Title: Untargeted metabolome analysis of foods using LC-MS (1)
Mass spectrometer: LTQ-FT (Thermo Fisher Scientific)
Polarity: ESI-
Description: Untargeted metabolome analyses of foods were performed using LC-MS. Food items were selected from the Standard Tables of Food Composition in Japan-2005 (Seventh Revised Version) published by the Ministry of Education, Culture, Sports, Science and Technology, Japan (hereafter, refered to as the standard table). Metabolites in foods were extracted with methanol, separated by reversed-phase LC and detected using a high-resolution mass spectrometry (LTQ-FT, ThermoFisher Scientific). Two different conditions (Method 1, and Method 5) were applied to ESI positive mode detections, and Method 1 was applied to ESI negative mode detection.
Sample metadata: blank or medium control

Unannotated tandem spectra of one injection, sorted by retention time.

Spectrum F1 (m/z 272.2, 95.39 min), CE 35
<masses>116.9 164.5 166.9 168.9 176.1 205.2 209.0 212.0 217.9 226.3 228.1 228.9 236.0 245.2 254.2 255.0 256.4</masses>
<heights>8 5 16 14 4 4 4 10 10 26 100 12 8 6 75 11 8</heights>

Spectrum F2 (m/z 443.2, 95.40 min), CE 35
<masses>151.0 297.3 301.3 337.3 353.3 355.5 371.4 385.4 387.4 388.4 389.4 399.1 407.5 423.2 424.7 425.3 426.0 426.6</masses>
<heights>9 10 9 16 15 17 12 11 100 18 31 44 24 11 41 63 17 9</heights>

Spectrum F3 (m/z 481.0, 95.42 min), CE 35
<masses>169.0 195.0 210.6 213.0 219.0 232.9 281.1 331.0 434.5 435.5 436.6 437.4 444.3 445.2 449.2 459.0 462.5 463.4</masses>
<heights>42 6 5 7 20 7 59 100 27 8 21 20 7 7 31 7 55 82</heights>

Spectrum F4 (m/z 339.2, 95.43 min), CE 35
<masses>183.1 245.3 271.3 295.2 321.3 323.3</masses>
<heights>16 4 13 9 100 13</heights>

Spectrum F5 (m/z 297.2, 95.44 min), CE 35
<masses>183.0 225.2 253.3 261.8 265.0 279.3 280.5 281.2 282.2</masses>
<heights>6 6 100 32 9 69 6 35 6</heights>

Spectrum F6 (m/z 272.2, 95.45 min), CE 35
<masses>100.0 159.0 200.7 202.9 210.3 211.9 214.2 226.1 228.1 229.0 230.0 230.9 233.1 235.9 237.1 243.8 251.9 254.1</masses>
<heights>8 14 58 7 9 16 32 55 48 48 39 6 24 56 15 11 42 100</heights>

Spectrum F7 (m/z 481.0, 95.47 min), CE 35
<masses>168.9 215.1 219.0 231.0 281.0 331.1 379.7 412.5 420.0 423.4 434.5 435.3 436.4 444.3 462.4 463.3 464.0 465.5</masses>
<heights>41 8 20 8 100 57 14 10 5 20 10 7 6 6 41 44 8 10</heights>

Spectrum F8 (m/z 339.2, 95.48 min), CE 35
<masses>183.1 271.3 277.2 311.4 321.2 323.2</masses>
<heights>7 12 6 7 100 14</heights>

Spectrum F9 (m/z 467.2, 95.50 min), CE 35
<masses>448.8 449.4 450.4 451.5</masses>
<heights>8 100 31 4</heights>

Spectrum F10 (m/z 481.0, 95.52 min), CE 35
<masses>169.0 175.1 212.9 218.9 231.0 281.1 282.0 331.1 419.4 420.7 421.5 434.7 435.4 444.9 450.8 462.2 463.2 481.3</masses>
<heights>34 11 9 19 10 100 11 63 10 10 17 22 9 21 11 36 84 13</heights>

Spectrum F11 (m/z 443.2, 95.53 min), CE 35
<masses>176.0 285.1 335.4 337.2 339.6 353.3 355.1 369.5 387.5 388.5 389.4 390.5 399.6 406.3 407.3 415.5 424.8 425.4</masses>
<heights>8 8 12 11 10 30 14 11 100 26 20 10 14 8 14 16 26 45</heights>

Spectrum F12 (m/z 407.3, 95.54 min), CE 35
<masses>343.4 389.3</masses>
<heights>4 100</heights>

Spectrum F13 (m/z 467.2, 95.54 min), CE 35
<masses>449.3 450.5 451.3</masses>
<heights>100 38 3</heights>

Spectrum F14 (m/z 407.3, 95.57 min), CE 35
<masses>343.4 389.3</masses>
<heights>3 100</heights>

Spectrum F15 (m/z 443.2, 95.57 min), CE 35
<masses>179.0 277.2 285.4 300.8 335.5 337.3 353.2 381.5 385.2 387.5 388.4 389.3 399.6 401.2 407.2 424.3 425.5 439.2</masses>
<heights>14 32 9 10 10 11 67 11 21 100 26 8 14 12 39 27 57 10</heights>

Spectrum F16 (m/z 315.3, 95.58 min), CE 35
<masses>253.2 271.0 297.3</masses>
<heights>36 8 100</heights>

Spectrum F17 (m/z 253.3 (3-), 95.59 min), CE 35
<masses>83.0 99.0 130.0 163.0 168.9 173.0 184.1 197.2 207.8 209.2 210.1 211.3 216.9 225.2 227.8 235.2 236.0 237.2</masses>
<heights>5 5 4 4 6 6 6 17 4 43 4 5 18 87 6 100 11 62</heights>

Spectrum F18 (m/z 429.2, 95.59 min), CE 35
<masses>158.8 178.9 243.0 325.3 327.4 339.5 341.2 367.2 369.5 382.9 385.7 391.1 393.1 397.3 410.4 411.3 413.2 425.0</masses>
<heights>8 6 10 9 8 44 48 14 11 24 13 7 17 7 23 100 32 7</heights>

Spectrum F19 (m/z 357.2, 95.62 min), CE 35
<masses>199.1 215.0 243.3 257.3 271.2 285.3 299.5 313.3 323.3 339.4 341.4</masses>
<heights>4 5 5 6 4 3 5 4 7 100 21</heights>

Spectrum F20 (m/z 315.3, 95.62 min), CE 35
<masses>253.4 297.3</masses>
<heights>39 100</heights>

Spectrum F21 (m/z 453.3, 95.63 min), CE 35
<masses>200.8 390.9 407.4 435.2</masses>
<heights>4 4 100 10</heights>

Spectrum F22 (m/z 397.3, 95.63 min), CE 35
<masses>213.7 239.0 265.1 313.2 329.3 331.0 335.2 339.2 343.5 351.4 353.1 354.0 355.1 359.4 361.2 369.0 379.2 380.1</masses>
<heights>7 8 9 14 17 21 22 25 87 12 97 25 13 12 10 10 100 20</heights>

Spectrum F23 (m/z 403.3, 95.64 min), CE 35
<masses>152.9 275.1 291.1 293.2 311.4 341.5 349.4 357.2 359.2 359.8 361.6 370.8 372.3 378.1 384.7 385.4 387.4 397.4</masses>
<heights>18 10 12 7 8 11 20 7 6 6 7 9 7 7 12 100 62 8</heights>

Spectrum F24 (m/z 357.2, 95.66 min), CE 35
<masses>229.2 243.2 257.2 271.3 297.2 299.2 323.3 339.3 341.3</masses>
<heights>4 5 5 4 4 3 6 100 14</heights>

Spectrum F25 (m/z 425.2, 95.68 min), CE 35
<masses>181.1 203.2 212.3 337.1 343.1 345.5 353.4 357.1 363.2 365.7 367.7 379.5 381.2 389.8 406.6 407.5 411.0 425.2</masses>
<heights>10 5 5 6 10 8 22 8 33 8 5 6 11 8 21 100 7 6</heights>

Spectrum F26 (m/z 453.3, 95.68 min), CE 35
<masses>407.4 417.2 435.3</masses>
<heights>100 4 13</heights>

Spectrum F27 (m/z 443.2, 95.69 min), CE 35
<masses>195.1 213.0 259.2 335.4 337.2 353.2 387.5 388.4 389.4 396.4 397.4 398.6 400.2 407.0 408.1 424.2 425.3 428.6</masses>
<heights>5 12 6 7 5 20 100 8 15 6 5 8 10 19 5 15 41 6</heights>

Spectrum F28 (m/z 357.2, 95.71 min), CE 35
<masses>215.1 229.2 243.2 257.1 263.3 285.3 297.3 299.3 323.4 339.3 340.1 341.3</masses>
<heights>6 5 5 3 5 6 4 4 4 100 4 19</heights>

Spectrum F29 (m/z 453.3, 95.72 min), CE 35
<masses>407.4 409.3 435.2</masses>
<heights>100 3 7</heights>

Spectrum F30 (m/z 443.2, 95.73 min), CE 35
<masses>179.0 279.5 351.2 353.3 355.3 371.4 381.3 383.5 387.4 388.3 389.5 397.0 399.4 406.2 407.7 415.4 424.4 425.2</masses>
<heights>9 8 12 28 12 11 12 11 100 23 32 10 21 8 8 24 21 47</heights>

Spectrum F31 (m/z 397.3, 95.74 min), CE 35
<masses>148.9 291.2 301.3 309.2 323.7 325.2 335.0 339.3 343.2 351.3 353.3 354.2 361.3 365.3 367.6 379.1 380.1 382.3</masses>
<heights>15 10 8 8 11 42 11 18 88 20 46 14 11 11 11 100 49 9</heights>

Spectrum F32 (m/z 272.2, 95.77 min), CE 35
<masses>110.3 210.3 212.6 217.9 220.2 226.1 228.1 228.9 236.7 241.1 242.0 244.5 254.2 255.1 256.1 257.0</masses>
<heights>12 38 5 5 17 100 85 3 36 14 8 9 90 18 17 14</heights>

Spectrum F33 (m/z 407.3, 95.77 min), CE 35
<masses>389.3</masses>
<heights>100</heights>

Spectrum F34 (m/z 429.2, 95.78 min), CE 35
<masses>227.6 239.0 263.5 325.5 329.2 339.3 341.3 343.3 357.3 359.4 371.3 385.7 387.3 393.2 410.4 411.3 413.2 414.4</masses>
<heights>21 22 28 15 24 47 40 27 41 16 19 19 16 21 82 100 25 17</heights>

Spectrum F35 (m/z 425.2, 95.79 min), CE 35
<masses>173.1 325.4 337.6 353.4 355.0 363.5 367.5 371.5 379.4 380.4 381.2 387.1 389.4 394.6 395.3 407.3 408.2 410.3</masses>
<heights>5 11 5 17 4 22 4 3 30 9 31 6 14 4 5 100 25 4</heights>

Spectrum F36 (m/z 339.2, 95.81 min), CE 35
<masses>183.1 184.1 245.3 271.3 295.1 321.2 323.4</masses>
<heights>13 3 4 23 9 100 14</heights>

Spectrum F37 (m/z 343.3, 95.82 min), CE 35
<masses>299.4 311.4 325.3 327.4</masses>
<heights>4 12 100 3</heights>

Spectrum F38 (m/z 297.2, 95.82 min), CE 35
<masses>183.0 213.0 225.2 251.4 253.3 261.9 279.2</masses>
<heights>8 4 6 4 100 17 55</heights>

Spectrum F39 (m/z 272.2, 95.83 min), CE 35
<masses>85.9 115.7 142.1 152.0 170.2 200.9 211.2 214.1 225.1 226.3 228.1 254.2 255.0</masses>
<heights>5 9 7 4 9 16 13 6 34 100 45 88 61</heights>

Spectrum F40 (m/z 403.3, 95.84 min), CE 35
<masses>136.9 139.3 152.8 173.2 263.5 273.1 315.3 339.4 341.4 359.3 361.3 363.3 367.1 371.5 373.0 384.8 385.4 387.5</masses>
<heights>9 3 10 3 7 9 5 15 5 11 4 10 7 3 4 16 100 20</heights>

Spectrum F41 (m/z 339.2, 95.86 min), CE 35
<masses>183.0 184.0 197.1 245.4 271.4 275.4 277.4 295.3 311.3 321.2 322.1 323.4</masses>
<heights>10 5 4 3 12 4 3 7 5 100 5 8</heights>

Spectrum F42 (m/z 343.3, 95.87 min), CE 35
<masses>311.3 325.3 327.4</masses>
<heights>8 100 5</heights>

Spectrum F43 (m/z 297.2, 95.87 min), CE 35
<masses>180.9 183.0 225.2 237.1 251.1 253.2 254.3 261.9 279.2</masses>
<heights>3 11 12 3 3 100 4 11 75</heights>

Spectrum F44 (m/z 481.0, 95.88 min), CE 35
<masses>169.0 219.1 231.0 281.1 282.1 304.4 331.1 390.5 407.3 417.7 434.3 435.2 436.5 437.3 444.5 462.4 463.4 464.5</masses>
<heights>57 28 40 89 18 24 50 26 18 27 30 35 39 18 28 88 100 44</heights>

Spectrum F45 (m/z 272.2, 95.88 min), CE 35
<masses>116.8 129.9 178.2 199.6 212.4 213.0 216.1 226.2 226.9 228.1 229.1 236.2 245.1 254.1 254.9 256.2 257.2 272.3</masses>
<heights>14 4 29 5 18 6 29 100 18 50 68 21 13 98 23 23 23 32</heights>

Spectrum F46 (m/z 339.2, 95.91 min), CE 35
<masses>183.1 245.3 271.4 295.1 321.3 323.3</masses>
<heights>11 4 23 6 100 10</heights>

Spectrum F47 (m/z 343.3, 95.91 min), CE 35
<masses>311.3 325.3 327.2</masses>
<heights>15 100 4</heights>

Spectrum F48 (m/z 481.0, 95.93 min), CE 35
<masses>169.0 213.0 228.9 230.9 281.0 330.9 373.5 390.3 412.2 418.3 435.4 436.4 437.4 444.9 448.7 449.3 462.7 463.4</masses>
<heights>29 22 13 10 39 33 9 9 8 12 15 19 17 26 22 41 23 100</heights>

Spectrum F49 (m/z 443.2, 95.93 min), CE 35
<masses>177.0 215.3 221.3 277.4 331.2 337.2 339.4 351.5 353.3 387.5 388.3 389.3 398.5 399.3 407.3 424.9 425.7 426.5</masses>
<heights>10 11 10 15 10 22 16 13 37 100 9 31 7 30 23 34 26 7</heights>

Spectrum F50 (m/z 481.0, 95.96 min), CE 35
<masses>169.0 213.2 230.9 281.1 313.5 331.2 353.4 361.8 390.6 401.5 435.0 436.6 437.4 452.4 462.4 463.3 464.1 481.0</masses>
<heights>35 12 15 90 22 54 17 24 21 16 98 24 20 17 78 100 16 16</heights>

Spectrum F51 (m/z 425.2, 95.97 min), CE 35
<masses>283.0 293.2 295.4 296.5 297.4 301.4 332.2 335.3 353.6 357.2 363.7 367.1 379.3 381.4 389.2 389.8 407.3 408.1</masses>
<heights>7 6 8 7 8 9 5 11 15 5 6 30 6 16 12 5 100 10</heights>

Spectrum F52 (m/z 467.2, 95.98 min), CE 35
<masses>421.2 448.6 449.3 450.3 451.3</masses>
<heights>3 9 100 28 6</heights>

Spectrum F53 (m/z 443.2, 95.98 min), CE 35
<masses>176.0 179.0 196.9 255.2 283.3 313.1 335.3 353.3 371.4 387.4 389.5 397.4 399.2 406.0 407.1 415.4 424.2 425.3</masses>
<heights>10 14 13 8 14 8 13 31 11 100 33 8 21 25 26 14 24 59</heights>

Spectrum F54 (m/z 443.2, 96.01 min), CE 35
<masses>176.0 271.3 277.4 313.2 337.1 353.3 380.7 385.9 387.4 388.3 389.3 390.6 397.5 399.4 406.2 407.5 425.3 426.5</masses>
<heights>16 35 28 13 19 69 14 15 98 38 57 27 17 30 18 54 100 19</heights>

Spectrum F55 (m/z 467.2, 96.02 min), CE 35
<masses>213.0 431.1 449.3 450.3 451.4</masses>
<heights>3 3 100 36 5</heights>

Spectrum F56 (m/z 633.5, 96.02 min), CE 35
<masses>271.2 417.2 565.3 587.2 589.4 597.3 615.4 616.2 628.3</masses>
<heights>9 6 9 9 8 19 33 100 8</heights>

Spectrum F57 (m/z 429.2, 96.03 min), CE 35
<masses>248.3 263.2 303.7 325.5 339.5 341.3 343.5 355.3 356.0 357.4 370.1 383.2 385.2 386.1 393.7 411.2 412.1 413.4</masses>
<heights>14 12 9 11 71 42 9 9 11 7 14 6 16 14 29 100 8 17</heights>

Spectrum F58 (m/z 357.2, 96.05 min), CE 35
<masses>170.9 187.1 201.0 215.1 229.1 255.2 257.3 271.2 285.3 297.4 299.2 323.3 339.3 341.3</masses>
<heights>3 5 4 5 6 4 6 3 3 6 4 5 100 22</heights>

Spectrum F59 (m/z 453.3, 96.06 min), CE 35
<masses>200.8 323.4 407.4 434.8</masses>
<heights>4 3 100 10</heights>

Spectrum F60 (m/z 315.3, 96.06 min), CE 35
<masses>211.4 253.3 269.4 271.2 272.0 297.2 299.7</masses>
<heights>5 50 4 6 3 100 3</heights>
